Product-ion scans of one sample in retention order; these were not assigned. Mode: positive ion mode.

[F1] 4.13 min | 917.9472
peak_mz	intensity
917.9493	1.000
237.1230	0.930
265.1180	0.849
235.1169	0.710
711.8569	0.657
712.3589	0.444
712.8597	0.318
412.1895	0.262
663.3333	0.238
166.0624	0.229
207.1231	0.226
589.3321	0.218
246.1810	0.213
120.0798	0.206
663.8297	0.192
785.8826	0.190
785.3954	0.186
813.4156	0.166
382.1824	0.162
136.0759	0.162
238.1244	0.156
794.3740	0.139
795.3553	0.137
445.2719	0.132
236.1226	0.132
713.3557	0.129
374.2374	0.126
794.8596	0.123

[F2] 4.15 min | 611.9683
peak_mz	intensity
237.1224	1.000
110.0707	0.370
235.1181	0.333
265.1168	0.308
136.0754	0.250
120.0801	0.210
238.1256	0.179
166.0601	0.138
207.1240	0.119
192.1007	0.100
129.1016	0.089
257.1385	0.088
285.1354	0.071
589.3254	0.066
497.2127	0.066
147.1127	0.065
246.1808	0.065
130.0863	0.062
236.1222	0.056
195.0871	0.053
193.0959	0.052
400.1604	0.052
441.1974	0.051
174.0892	0.050
162.1019	0.048
101.0712	0.048
225.0975	0.045
283.1454	0.041

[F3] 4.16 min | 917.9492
peak_mz	intensity
237.1211	1.000
265.1192	0.816
917.9473	0.633
712.3600	0.540
235.1176	0.346
711.8599	0.283
785.8978	0.241
238.1237	0.237
266.1152	0.235
412.1832	0.225
813.4152	0.223
120.0804	0.200
246.1812	0.196
413.1566	0.193
794.8463	0.184
147.1135	0.180
155.0797	0.174
129.1011	0.173
646.2942	0.170
533.7695	0.166
639.2969	0.164
152.0567	0.156
355.1539	0.151
785.3844	0.151
207.1220	0.150
576.7793	0.146
712.8574	0.146
204.0806	0.139

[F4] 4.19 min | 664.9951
peak_mz	intensity
622.0299	1.000
226.1555	0.519
129.1020	0.426
120.0800	0.270
217.0828	0.270
213.0840	0.260
136.0744	0.239
152.0566	0.234
216.1390	0.227
110.0711	0.223
199.0695	0.207
207.1107	0.186
187.1052	0.182
355.1535	0.181
578.3061	0.179
471.3256	0.178
155.0807	0.170
616.3323	0.163
232.1024	0.161
201.1193	0.159
285.1517	0.157
579.3361	0.157
130.0860	0.155
540.0082	0.155
267.1091	0.153
380.1808	0.149
428.2016	0.149
242.0766	0.147

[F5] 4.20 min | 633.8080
peak_mz	intensity
120.0805	1.000
263.1013	0.480
129.1023	0.399
159.0902	0.339
201.1219	0.315
446.2408	0.295
376.1432	0.234
175.1183	0.217
129.0680	0.197
187.1099	0.195
517.3078	0.188
260.1415	0.173
503.7453	0.172
332.1279	0.170
298.1599	0.166
191.1166	0.164
261.1247	0.161
633.8102	0.158
290.1443	0.145
342.1691	0.142
226.1532	0.140
251.0951	0.139
260.0822	0.136
215.1388	0.131
607.7904	0.130
143.0822	0.128
141.0643	0.127
235.1137	0.125

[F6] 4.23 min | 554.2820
peak_mz	intensity
129.1001	1.000
120.0784	0.600
110.0709	0.568
157.0598	0.443
181.1063	0.307
260.0844	0.303
203.0654	0.263
251.1526	0.242
343.1585	0.240
175.0705	0.228
344.1494	0.219
200.1390	0.218
115.0494	0.199
185.0922	0.193
186.1234	0.190
121.0782	0.189
156.0732	0.177
166.0602	0.172
197.1344	0.172
227.1034	0.166
260.1114	0.165
261.0933	0.165
178.1327	0.156
306.1386	0.150
209.1001	0.149
155.0840	0.147
213.0856	0.146
505.2751	0.144

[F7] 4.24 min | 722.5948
peak_mz	intensity
219.0803	1.000
120.0805	0.991
201.1238	0.867
133.0607	0.678
261.1156	0.666
190.0817	0.617
129.1026	0.535
136.0753	0.528
173.0537	0.516
688.3665	0.514
171.0761	0.505
495.2169	0.498
102.0557	0.495
416.2108	0.444
245.0796	0.427
343.1886	0.425
331.1253	0.402
110.0686	0.397
229.1204	0.390
341.0980	0.372
171.1150	0.367
247.0722	0.367
235.1084	0.365
191.1126	0.346
226.0793	0.346
213.0865	0.327
316.1348	0.325
186.1231	0.315

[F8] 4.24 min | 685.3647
peak_mz	intensity
129.1023	1.000
130.0866	0.421
213.0831	0.374
185.0890	0.341
226.1532	0.338
173.1275	0.326
227.1021	0.318
440.2332	0.316
622.0317	0.316
129.0683	0.308
201.0908	0.298
215.0995	0.296
183.1484	0.286
623.0261	0.286
169.0957	0.281
141.0627	0.276
199.1065	0.271
235.1022	0.268
147.1122	0.261
159.0778	0.258
441.2107	0.258
233.0938	0.253
427.1683	0.253
167.0808	0.251
243.1474	0.251
411.2187	0.248
307.2129	0.238
404.1739	0.238

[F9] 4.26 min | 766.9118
peak_mz	intensity
173.1279	1.000
201.1227	0.640
183.1483	0.391
272.1614	0.333
325.1846	0.320
211.1452	0.225
243.1057	0.208
373.2067	0.189
453.2487	0.180
129.1020	0.176
174.1300	0.147
110.0697	0.146
212.1012	0.143
202.1240	0.142
737.3895	0.137
258.1442	0.126
376.1853	0.120
200.1389	0.119
173.0908	0.118
552.3110	0.115
228.1365	0.113
342.2104	0.109
342.1762	0.107
370.1726	0.107
652.3489	0.106
147.1131	0.105
299.1337	0.103
226.0811	0.101

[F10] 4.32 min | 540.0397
peak_mz	intensity
120.0799	1.000
129.1022	0.463
177.1003	0.253
173.1267	0.248
183.1456	0.242
110.0688	0.204
158.0935	0.204
267.1290	0.193
115.0875	0.190
261.1566	0.188
201.1222	0.187
136.0746	0.184
159.0808	0.177
180.1061	0.177
276.1298	0.171
272.1726	0.168
197.1297	0.165
141.1029	0.162
255.1430	0.162
195.1148	0.154
229.1503	0.148
298.1790	0.148
78.0642	0.146
187.1055	0.146
215.1053	0.146
357.2154	0.146
468.2700	0.146
140.0847	0.144

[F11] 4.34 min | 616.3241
peak_mz	intensity
173.1275	1.000
201.1220	0.738
129.1014	0.509
187.1059	0.491
136.0752	0.455
120.0782	0.434
491.2390	0.427
110.0693	0.412
262.0980	0.387
213.0863	0.369
127.0863	0.317
139.0889	0.314
590.3186	0.314
229.1072	0.305
215.1014	0.303
102.0576	0.299
242.1464	0.299
169.1319	0.296
227.0887	0.287
186.1225	0.285
430.2468	0.285
244.0909	0.283
354.1723	0.281
155.0804	0.274
171.1094	0.269
311.1706	0.267
226.0800	0.262
211.1049	0.258

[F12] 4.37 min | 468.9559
peak_mz	intensity
159.1116	1.000
156.0766	0.688
129.1019	0.445
255.1451	0.437
187.1075	0.418
201.1230	0.240
465.2798	0.240
155.1142	0.219
110.0717	0.214
223.1471	0.214
141.1013	0.204
186.1253	0.202
185.1604	0.192
280.1320	0.190
130.0465	0.188
200.1027	0.188
457.2897	0.188
298.1378	0.182
187.1436	0.176
166.0623	0.175
227.1735	0.175
296.1922	0.171
237.1319	0.168
183.1469	0.161
450.2060	0.161
337.1940	0.159
215.1368	0.156
297.1980	0.154

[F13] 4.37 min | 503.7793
peak_mz	intensity
129.1008	1.000
201.1221	0.417
187.1074	0.408
110.0702	0.327
120.0795	0.282
226.1536	0.229
187.0723	0.218
141.1068	0.198
214.0850	0.193
136.0730	0.185
127.0849	0.182
183.1084	0.176
159.0801	0.166
188.1057	0.165
225.1556	0.152
185.0984	0.148
309.1984	0.146
155.1151	0.142
199.1082	0.139
227.1064	0.139
227.1518	0.136
469.3142	0.135
327.9901	0.133
157.0970	0.130
155.0804	0.129
428.2369	0.129
278.1397	0.126
213.0867	0.125

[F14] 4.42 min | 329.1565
peak_mz	intensity
329.1548	1.000
271.1461	0.275
195.1175	0.119
217.0055	0.099
133.9700	0.090
321.6598	0.090
236.8964	0.089
276.1211	0.086
243.1147	0.085
267.1547	0.085
282.7233	0.085
174.9895	0.083
185.1079	0.083
188.0648	0.083
300.1533	0.083
233.1118	0.082
151.0547	0.081
263.9059	0.081
254.9386	0.079
193.0007	0.076
251.1411	0.076
130.0329	0.075
228.7921	0.075
293.0262	0.074
126.9729	0.071
244.1438	0.071
215.0451	0.069
214.9081	0.068

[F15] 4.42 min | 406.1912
peak_mz	intensity
136.0758	1.000
110.0713	0.896
237.1226	0.736
120.0793	0.647
235.1167	0.578
303.1428	0.563
400.1890	0.417
192.1010	0.372
166.0594	0.341
207.1229	0.317
382.1841	0.247
285.1370	0.236
135.0669	0.220
174.0859	0.198
257.1389	0.178
364.1806	0.157
144.0841	0.144
175.0982	0.138
219.1175	0.137
228.1109	0.134
103.0529	0.133
137.0783	0.131
339.2241	0.130
236.1230	0.128
176.1042	0.127
383.1912	0.124
193.0994	0.120
217.1322	0.120

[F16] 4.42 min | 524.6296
peak_mz	intensity
120.0799	1.000
233.1640	0.902
129.1016	0.458
187.1076	0.437
136.0755	0.341
213.0834	0.276
261.1586	0.267
175.1179	0.262
144.0625	0.254
110.0710	0.246
197.1313	0.227
278.1475	0.219
251.1001	0.214
201.1215	0.199
240.1369	0.197
235.1119	0.196
216.1344	0.191
121.0857	0.189
159.1153	0.180
185.1276	0.180
159.0755	0.178
216.0958	0.175
226.1506	0.175
244.1641	0.172
228.1281	0.170
355.2266	0.170
160.1173	0.164
173.1298	0.164

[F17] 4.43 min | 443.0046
peak_mz	intensity
201.1225	1.000
129.1021	0.786
213.0850	0.621
110.0687	0.488
155.0791	0.453
143.0806	0.408
147.1127	0.406
191.0835	0.375
185.0904	0.320
441.2001	0.320
175.1175	0.306
229.1198	0.302
120.0813	0.296
283.1737	0.296
226.1548	0.271
219.0777	0.267
104.0538	0.243
156.1011	0.241
141.1035	0.235
174.0861	0.235
200.1377	0.231
167.0863	0.227
166.0852	0.216
248.1150	0.210
173.1279	0.208
126.0634	0.204
344.1415	0.204
228.1328	0.198

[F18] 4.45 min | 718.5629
peak_mz	intensity
157.1331	1.000
344.1447	0.997
343.2077	0.956
256.1635	0.921
231.0571	0.836
185.1677	0.806
458.2328	0.749
129.1025	0.732
203.0636	0.705
185.0566	0.653
272.1727	0.625
185.1285	0.587
416.1898	0.577
486.2199	0.563
415.1771	0.517
701.3228	0.495
355.2303	0.489
201.1230	0.478
120.0817	0.467
257.1675	0.454
110.0705	0.437
284.1951	0.418
127.0839	0.404
255.1418	0.399
213.1585	0.388
167.0809	0.385
215.1004	0.383
232.1061	0.377

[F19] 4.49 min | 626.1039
peak_mz	intensity
623.0298	1.000
624.0324	0.387
541.0080	0.115
622.0238	0.102
129.1017	0.075
559.0184	0.068
540.0026	0.052
201.1215	0.050
394.9706	0.042
542.0093	0.037
185.0900	0.037
456.9869	0.036
478.9873	0.034
120.0799	0.034
479.9839	0.032
229.1183	0.030
393.9675	0.028
415.9723	0.028
560.0193	0.026
331.9560	0.025
289.9426	0.024
477.9866	0.024
155.0832	0.024
173.1255	0.023
509.2715	0.023
353.9503	0.023
623.1103	0.022
290.9251	0.022

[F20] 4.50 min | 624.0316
peak_mz	intensity
622.0287	1.000
540.0049	0.121
477.9876	0.050
558.0146	0.042
475.9910	0.025
393.9695	0.024
455.9865	0.023
413.9757	0.020

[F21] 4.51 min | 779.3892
peak_mz	intensity
242.1474	1.000
779.3897	0.712
244.1273	0.667
120.0798	0.522
136.0751	0.448
183.1475	0.420
129.1004	0.417
361.2230	0.407
193.1029	0.380
345.1644	0.380
171.1119	0.365
536.2382	0.365
155.0805	0.353
666.3079	0.335
200.1370	0.323
102.0565	0.320
227.1235	0.302
316.1419	0.302
137.0800	0.292
241.0786	0.280
541.3181	0.280
184.1032	0.278
219.1160	0.270
327.1625	0.262
400.2450	0.262
201.1429	0.258
262.1309	0.258
453.2350	0.258

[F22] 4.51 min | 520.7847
peak_mz	intensity
237.1333	1.000
129.1015	0.820
159.0920	0.752
166.0603	0.443
110.0707	0.383
220.1061	0.376
186.1225	0.300
285.1891	0.271
350.2150	0.267
170.0591	0.243
251.1478	0.234
160.0915	0.207
132.0810	0.204
209.1388	0.202
451.2659	0.193
223.1551	0.188
183.1474	0.180
141.0998	0.175
199.1064	0.175
417.2470	0.171
227.1010	0.166
178.1332	0.158
267.1798	0.156
471.2744	0.151
197.1322	0.146
356.1481	0.146
360.2211	0.146
130.0640	0.144

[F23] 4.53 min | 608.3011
peak_mz	intensity
129.1017	1.000
201.1213	0.602
171.1119	0.560
110.0717	0.530
242.1474	0.453
136.0737	0.369
173.1301	0.345
187.1078	0.259
187.1428	0.251
159.0932	0.239
211.1425	0.239
345.1760	0.236
185.0889	0.233
385.1874	0.226
227.1015	0.223
286.1428	0.221
191.1162	0.213
183.1102	0.209
426.1964	0.209
229.1160	0.203
224.1749	0.201
171.0736	0.198
129.0639	0.194
155.0801	0.194
209.1030	0.184
274.1166	0.184
141.1026	0.183
147.1158	0.183

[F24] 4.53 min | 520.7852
peak_mz	intensity
237.1332	1.000
166.0620	0.775
129.1020	0.729
159.0914	0.649
220.1070	0.391
141.1008	0.371
201.1221	0.308
471.2692	0.305
130.0636	0.302
110.0722	0.272
170.0590	0.263
209.1420	0.260
360.2163	0.248
355.1743	0.245
350.2182	0.240
186.1219	0.238
171.1143	0.234
251.1490	0.188
136.0751	0.182
215.1030	0.176
418.2460	0.164
240.1305	0.159
451.2644	0.156
183.1113	0.155
294.1555	0.144
238.1345	0.140
502.7692	0.140
227.0798	0.134

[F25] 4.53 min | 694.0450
peak_mz	intensity
129.1009	1.000
237.1367	0.608
120.0797	0.397
159.0901	0.365
110.0707	0.306
231.0920	0.301
200.1357	0.291
199.0704	0.288
213.0870	0.288
417.2448	0.284
173.1298	0.279
166.0603	0.267
129.0699	0.253
240.1336	0.243
139.0889	0.229
172.0778	0.217
215.1045	0.216
201.1237	0.195
227.0995	0.190
508.2484	0.190
136.0730	0.188
325.1919	0.185
252.1377	0.182
509.2367	0.182
133.0571	0.180
297.1884	0.176
602.0172	0.176
125.1051	0.175

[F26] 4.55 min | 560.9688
peak_mz	intensity
188.0700	1.000
237.1337	0.400
205.0958	0.293
166.0607	0.245
350.2167	0.234
146.0594	0.230
159.0907	0.204
220.1070	0.192
189.0726	0.173
110.0710	0.153
209.1385	0.128
451.2649	0.121
227.1018	0.091
238.1368	0.075
251.1496	0.071
129.1020	0.067
199.1075	0.059
240.1317	0.058
356.1449	0.054
380.1917	0.053
132.0803	0.052
145.0968	0.046
144.0820	0.043
170.0586	0.042
351.2211	0.041
352.1979	0.040
164.1170	0.039
318.1798	0.039

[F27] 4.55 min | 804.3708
peak_mz	intensity
344.1450	1.000
486.2192	0.491
415.1793	0.475
599.3024	0.272
256.1631	0.267
373.1323	0.247
458.2324	0.211
231.0596	0.194
345.1481	0.186
129.0992	0.177
203.0656	0.164
201.1203	0.163
487.2215	0.163
416.1817	0.160
185.1254	0.157
696.2747	0.136
370.1590	0.134
157.1319	0.129
316.1527	0.126
698.3634	0.126
582.2379	0.120
183.1489	0.116
581.2960	0.115
600.3011	0.115
298.1383	0.110
355.2322	0.110
488.2155	0.110
571.3071	0.109

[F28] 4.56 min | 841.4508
peak_mz	intensity
237.1334	1.000
350.2155	0.602
451.2650	0.484
166.0613	0.399
841.4468	0.303
318.1779	0.294
110.0699	0.259
205.0953	0.252
141.1016	0.251
159.0900	0.236
238.1354	0.218
188.0684	0.202
220.1076	0.200
389.2179	0.183
682.3596	0.165
668.3701	0.153
351.2191	0.142
537.7822	0.140
738.8987	0.136
173.0903	0.132
227.1080	0.132
380.1930	0.132
206.0979	0.128
251.1464	0.128
673.8550	0.125
433.2500	0.123
452.2682	0.122
642.3057	0.122

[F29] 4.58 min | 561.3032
peak_mz	intensity
188.0698	1.000
237.1336	0.453
146.0594	0.252
166.0601	0.226
205.0965	0.218
220.1072	0.178
159.0903	0.165
110.0704	0.156
350.2171	0.153
189.0726	0.111
209.1397	0.101
251.1496	0.099
451.2651	0.089
238.1366	0.085
129.1010	0.080
144.0786	0.069
223.1523	0.059
356.1437	0.059
199.1087	0.059
227.1015	0.053
380.1906	0.046
240.1329	0.044
352.1966	0.043
132.0795	0.042
160.0913	0.038
351.2185	0.038
183.1117	0.037
130.0631	0.037

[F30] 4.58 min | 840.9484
peak_mz	intensity
237.1328	1.000
350.2188	0.483
166.0599	0.446
451.2598	0.399
220.1069	0.370
205.0940	0.359
318.1770	0.287
739.4124	0.262
251.1519	0.225
840.9502	0.225
186.0870	0.219
167.0614	0.209
209.1398	0.200
356.1449	0.200
155.0829	0.196
351.2170	0.195
120.0794	0.169
129.1001	0.169
681.3806	0.165
632.8430	0.160
188.0715	0.157
730.9073	0.156
223.1510	0.153
353.1833	0.151
213.0912	0.147
300.1507	0.147
514.7679	0.147
272.1605	0.145

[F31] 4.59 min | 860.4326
peak_mz	intensity
313.1126	1.000
332.1247	0.607
331.1223	0.582
444.2088	0.582
251.1251	0.464
860.4304	0.464
426.1938	0.424
127.0909	0.411
171.1116	0.403
184.0735	0.398
501.2293	0.367
484.2080	0.365
295.0993	0.339
416.2080	0.339
285.1516	0.334
286.1400	0.311
809.3016	0.306
530.3091	0.303
213.0836	0.296
129.1006	0.288
110.0686	0.281
579.2720	0.278
204.0867	0.273
121.0826	0.271
200.1367	0.271
358.1745	0.271
694.2988	0.271
279.1046	0.265

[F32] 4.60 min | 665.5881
peak_mz	intensity
622.0284	1.000
129.1011	0.649
623.0291	0.203
213.0854	0.201
199.1049	0.154
155.0858	0.150
540.0048	0.142
269.1623	0.138
157.0945	0.136
217.0870	0.126
152.0580	0.125
215.1017	0.120
228.1730	0.116
269.1252	0.116
130.1060	0.114
444.1833	0.114
200.1375	0.111
171.1126	0.106
284.1591	0.106
429.2823	0.106
173.1299	0.104
455.9794	0.100
457.9861	0.097
218.0825	0.096
243.1372	0.096
271.1810	0.096
271.1381	0.095
283.1753	0.094

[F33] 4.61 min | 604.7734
peak_mz	intensity
253.1206	1.000
166.0862	0.640
129.1020	0.501
120.0798	0.498
201.1226	0.396
187.0718	0.365
136.0753	0.302
183.1491	0.289
207.1135	0.286
235.1082	0.286
244.0945	0.260
229.1146	0.255
270.1880	0.252
173.1281	0.239
312.1519	0.235
358.1312	0.229
227.1727	0.222
159.0785	0.221
213.0887	0.219
185.1214	0.213
237.1331	0.206
157.0571	0.200
130.0850	0.187
157.1357	0.187
185.0900	0.183
283.1785	0.183
323.1373	0.182
223.1493	0.175

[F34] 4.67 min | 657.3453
peak_mz	intensity
120.0799	1.000
213.0850	0.533
185.0926	0.478
159.0905	0.462
201.1228	0.391
110.0725	0.327
129.1021	0.306
323.2064	0.304
226.1552	0.299
399.1666	0.296
173.1270	0.274
155.0787	0.239
186.1203	0.232
207.1088	0.227
326.1885	0.223
251.1001	0.218
102.0571	0.212
154.0493	0.211
199.1115	0.207
270.1107	0.207
157.0944	0.202
229.1133	0.198
244.1285	0.198
143.1169	0.195
130.0632	0.188
227.0635	0.188
136.0732	0.184
251.1243	0.182

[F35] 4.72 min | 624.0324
peak_mz	intensity
622.0291	1.000
540.0054	0.103
558.0157	0.043
477.9873	0.043
393.9698	0.028
475.9924	0.026
455.9864	0.021

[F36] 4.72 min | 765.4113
peak_mz	intensity
237.1333	1.000
166.0604	0.565
110.0699	0.559
129.1024	0.498
350.2192	0.460
220.1063	0.373
451.2628	0.328
186.1230	0.299
159.0869	0.289
209.1401	0.250
546.7827	0.242
240.1296	0.218
214.1159	0.205
502.2723	0.193
668.3668	0.191
646.8375	0.173
187.1078	0.170
199.1059	0.161
351.2187	0.158
141.0995	0.157
215.1262	0.151
738.8940	0.151
272.1549	0.148
631.3341	0.144
684.3789	0.144
380.1908	0.142
356.1465	0.138
226.1546	0.134

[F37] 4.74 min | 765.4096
peak_mz	intensity
237.1339	1.000
129.1019	0.590
166.0595	0.552
350.2164	0.457
209.1387	0.315
186.1236	0.258
220.1089	0.253
213.0871	0.240
110.0701	0.222
183.1461	0.212
631.3316	0.211
136.0731	0.200
227.1030	0.199
244.1281	0.198
251.1483	0.189
314.1422	0.171
214.1187	0.170
451.2644	0.170
585.3194	0.168
212.1020	0.160
187.0723	0.159
173.1293	0.156
484.2389	0.155
226.1509	0.153
342.1704	0.153
472.2624	0.149
352.2003	0.148
498.2997	0.147

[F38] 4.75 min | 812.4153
peak_mz	intensity
318.1639	1.000
120.0799	0.352
233.1652	0.301
348.1947	0.299
110.0696	0.275
199.1078	0.269
330.1827	0.244
129.1020	0.233
261.1590	0.209
319.1696	0.208
812.4034	0.204
231.1011	0.185
171.1116	0.171
282.1471	0.144
176.1300	0.138
228.1012	0.138
477.2470	0.135
227.0984	0.129
492.2186	0.129
201.1249	0.127
302.1597	0.127
379.2639	0.127
217.0846	0.125
489.2362	0.119
136.0735	0.118
197.1263	0.118
185.0922	0.117
229.1117	0.117

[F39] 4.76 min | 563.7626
peak_mz	intensity
237.1231	1.000
136.0752	0.439
235.1185	0.374
120.0797	0.254
110.0715	0.243
400.1597	0.168
207.1224	0.165
257.1383	0.162
166.0597	0.155
382.1841	0.152
364.1737	0.144
236.1219	0.117
497.2159	0.115
382.1519	0.115
285.1334	0.110
265.1135	0.109
238.1247	0.108
213.0882	0.093
187.1075	0.091
193.0993	0.089
137.0766	0.084
101.0732	0.083
192.0997	0.081
129.1026	0.065
212.1193	0.063
155.0831	0.056
498.2108	0.055
513.2425	0.052

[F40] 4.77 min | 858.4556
peak_mz	intensity
497.2775	1.000
344.1415	0.541
486.2155	0.450
129.1020	0.420
373.1344	0.376
415.1802	0.365
498.2785	0.293
136.0723	0.280
201.1253	0.278
300.1650	0.268
741.3398	0.268
698.3811	0.267
343.2096	0.261
240.0989	0.248
231.0625	0.238
569.3181	0.229
256.1631	0.225
316.1502	0.225
568.3190	0.225
213.1606	0.223
599.2937	0.223
186.0938	0.219
371.1833	0.215
185.0918	0.208
254.1451	0.208
229.1546	0.204
806.4435	0.202
185.0581	0.197

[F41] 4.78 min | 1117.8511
peak_mz	intensity
245.0745	1.000
358.1593	0.494
556.2238	0.407
217.0810	0.379
673.3025	0.270
279.1020	0.225
316.1506	0.193
574.2328	0.190
674.3077	0.172
189.0862	0.161
892.4077	0.159
786.3821	0.154
359.1581	0.150
445.1943	0.146
246.0769	0.141
129.1029	0.130
312.1534	0.128
443.1422	0.120
427.1834	0.117
557.2252	0.109
560.2170	0.109
789.3478	0.107
330.1652	0.105
655.2866	0.103
148.0603	0.101
400.2202	0.098
280.1040	0.097
1117.8396	0.093

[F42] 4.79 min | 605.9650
peak_mz	intensity
110.0701	1.000
129.1025	0.915
120.0791	0.705
237.1218	0.698
136.0755	0.545
235.1182	0.436
265.1168	0.400
213.0846	0.344
207.1220	0.315
166.0603	0.296
453.2310	0.279
412.1895	0.227
497.2092	0.226
546.2539	0.226
541.2566	0.223
130.1060	0.219
200.1022	0.219
186.1268	0.217
226.1577	0.216
257.1419	0.211
350.2072	0.208
201.1269	0.205
181.1343	0.202
342.1397	0.199
225.0990	0.197
382.1513	0.195
127.0845	0.194
568.2599	0.194

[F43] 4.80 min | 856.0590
peak_mz	intensity
344.1427	1.000
486.2189	0.835
415.1794	0.768
256.1632	0.562
458.2271	0.532
129.1038	0.518
698.3637	0.484
599.3044	0.469
355.2340	0.468
373.1376	0.414
255.1424	0.410
343.2061	0.391
110.0684	0.367
175.1210	0.358
185.1632	0.343
185.1284	0.313
571.3041	0.293
298.1246	0.291
487.2193	0.289
186.1208	0.286
213.1559	0.286
231.0606	0.286
216.0979	0.269
257.1667	0.267
316.1522	0.261
101.0721	0.252
120.0811	0.245
203.0653	0.245

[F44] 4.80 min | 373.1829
peak_mz	intensity
373.1831	1.000
315.1793	0.861
188.0706	0.123
115.0783	0.089
313.9442	0.077
204.9715	0.075
306.9915	0.075
335.1623	0.073
316.0660	0.072
125.9916	0.071
307.9868	0.071
177.1391	0.070
290.9781	0.067
95.0619	0.066
329.1323	0.066
141.0674	0.065
297.9774	0.064
266.0222	0.063
303.1604	0.063
361.9645	0.062
129.1030	0.061
171.1248	0.061
298.1388	0.061
310.9696	0.061
315.2290	0.061
285.0980	0.060
227.9211	0.059

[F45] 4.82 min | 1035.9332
peak_mz	intensity
572.2220	1.000
388.0989	0.865
501.1809	0.674
643.2556	0.627
756.3424	0.491
644.2612	0.385
1035.9404	0.325
473.1904	0.315
231.0603	0.267
573.2293	0.257
273.0731	0.207
259.0916	0.203
757.3495	0.178
389.0992	0.166
474.1927	0.156
256.1668	0.154
502.1902	0.152
355.2378	0.141
574.2286	0.129
503.1927	0.128
175.1221	0.127
370.0948	0.125
455.1781	0.122
232.0646	0.117
258.1133	0.116
743.2443	0.116
645.2603	0.115
678.1726	0.115

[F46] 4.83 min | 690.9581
peak_mz	intensity
129.1032	1.000
256.1650	0.984
226.1569	0.686
201.1235	0.602
231.0603	0.564
143.0808	0.557
602.0326	0.530
273.0729	0.491
120.0798	0.470
388.0988	0.457
540.0125	0.448
148.0603	0.443
237.1377	0.438
213.0875	0.412
259.0939	0.401
110.0701	0.393
155.0830	0.380
228.1367	0.380
158.0447	0.375
173.1265	0.375
227.1055	0.375
215.1355	0.364
426.1514	0.364
187.1090	0.362
173.0582	0.359
284.1248	0.356
360.0971	0.356
211.1451	0.354

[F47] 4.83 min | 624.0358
peak_mz	intensity
622.0340	1.000
540.0082	0.122
477.9914	0.049
558.0183	0.039
393.9717	0.033
475.9953	0.028
455.9886	0.026
624.0356	0.023
413.9785	0.020

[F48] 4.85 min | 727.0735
peak_mz	intensity
237.1354	1.000
166.0614	0.552
159.0900	0.494
350.2195	0.349
186.1248	0.340
516.3163	0.312
209.1412	0.300
129.1036	0.288
451.2693	0.276
220.1094	0.275
143.1203	0.271
238.1382	0.249
251.1503	0.229
110.0723	0.208
215.1026	0.205
185.0939	0.200
120.0800	0.183
214.1223	0.183
169.0948	0.177
183.1482	0.172
355.1800	0.172
136.0737	0.167
351.2220	0.164
227.1004	0.161
400.2292	0.159
300.1747	0.153
579.2964	0.153
160.0941	0.151

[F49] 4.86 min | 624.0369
peak_mz	intensity
622.0336	1.000
540.0082	0.111
477.9913	0.038
558.0189	0.038
393.9721	0.029
455.9883	0.027
475.9951	0.027
624.0374	0.024

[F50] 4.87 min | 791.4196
peak_mz	intensity
237.1337	1.000
166.0605	0.397
659.3450	0.396
129.1014	0.379
220.1074	0.316
350.2189	0.304
159.0908	0.281
451.2639	0.261
209.1379	0.219
186.1235	0.207
110.0708	0.173
758.4106	0.156
660.3454	0.155
416.2598	0.148
238.1363	0.140
251.1498	0.126
254.1499	0.115
240.1319	0.109
356.1430	0.108
227.1027	0.106
602.3245	0.105
173.0937	0.098
245.0759	0.097
352.1963	0.090
223.1540	0.084
175.1173	0.084
372.2011	0.082
351.2211	0.082

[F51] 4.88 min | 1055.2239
peak_mz	intensity
237.1321	1.000
166.0594	0.668
209.1355	0.488
350.2198	0.485
451.2610	0.469
1055.2369	0.335
186.1208	0.328
887.4476	0.294
220.1097	0.285
1002.4871	0.274
238.1376	0.272
372.2061	0.240
159.0898	0.238
352.1990	0.234
380.1908	0.227
355.1727	0.205
416.2610	0.204
1049.5656	0.202
843.9510	0.198
1053.5598	0.195
351.2246	0.193
264.1063	0.187
251.1523	0.186
226.1134	0.182
259.0827	0.180
659.3442	0.180
1051.5680	0.175
357.1288	0.173

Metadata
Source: Homo sapiens
Acquired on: maXis
Preparation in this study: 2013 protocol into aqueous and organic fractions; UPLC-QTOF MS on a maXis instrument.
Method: aqueous extract, maXis
Material: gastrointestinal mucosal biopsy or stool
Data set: Human dataset
Tags: Human, Gastrointestinal tract
Repository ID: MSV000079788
